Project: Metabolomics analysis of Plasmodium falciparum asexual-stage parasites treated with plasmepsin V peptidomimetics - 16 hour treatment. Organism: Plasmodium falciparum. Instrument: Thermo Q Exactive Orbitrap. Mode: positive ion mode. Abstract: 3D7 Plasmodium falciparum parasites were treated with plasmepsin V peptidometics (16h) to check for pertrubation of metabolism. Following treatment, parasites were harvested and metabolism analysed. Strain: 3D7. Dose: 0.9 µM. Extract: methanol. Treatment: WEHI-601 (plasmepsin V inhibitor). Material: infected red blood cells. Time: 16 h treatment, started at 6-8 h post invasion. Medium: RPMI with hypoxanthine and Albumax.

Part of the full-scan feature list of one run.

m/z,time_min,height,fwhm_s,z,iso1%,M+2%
538.744,15.53,2.8e5,49,-,-,-
738.656,15.53,2.7e5,45,-,-,-
234.839,15.53,2.3e5,54,-,-,-
576.699,15.53,2.0e5,50,-,-,-
478.741,15.53,2.0e5,42,-,-,-
740.654,15.53,1.8e5,42,-,-,-
380.784,15.53,6.0e4,5,-,-,-
1008.520,15.53,5.8e4,17,1,74,-
645.655,15.53,5.7e4,6,-,-,-
215.062,15.53,4.6e4,12,-,-,-
255.894,15.53,4.3e4,6,-,-,-
316.785,15.55,3.0e5,49,-,-,-
778.609,15.55,1.3e5,42,-,-,-
516.698,15.55,7.8e4,6,-,-,-
976.522,15.55,7.7e4,24,-,-,-
1076.476,15.55,7.5e4,10,-,-,-
1038.517,15.55,6.0e4,10,-,-,-
218.110,15.55,4.9e4,10,-,-,-
252.014,15.55,4.9e4,9,-,-,-
179.982,15.55,4.4e4,11,-,-,-
370.753,15.56,2.8e5,49,-,-,-
642.696,15.56,8.5e4,29,-,-,-
176.859,15.56,5.4e4,33,-,-,-
229.022,15.56,5.0e4,7,-,-,-
176.849,15.56,4.4e4,4,-,-,-
590.610,15.56,4.2e4,14,-,-,-
144.006,15.58,1.7e5,11,-,-,-
187.000,15.58,1.6e5,5,-,-,-
278.080,15.58,1.1e5,15,-,-,-
614.654,15.58,8.4e4,19,-,-,-
177.099,15.58,6.4e4,7,-,-,-
508.666,15.58,4.8e4,28,-,-,-
131.034,15.58,4.5e4,7,-,-,-
217.938,15.58,4.0e4,13,-,-,-
238.875,15.59,1.5e5,53,-,-,-
878.565,15.59,1.3e5,40,-,-,-
131.162,15.59,7.0e4,35,-,-,-
142.026,15.59,6.8e4,12,-,-,-
828.586,15.59,5.0e4,7,-,-,-
439.791,15.59,4.0e4,10,-,-,-
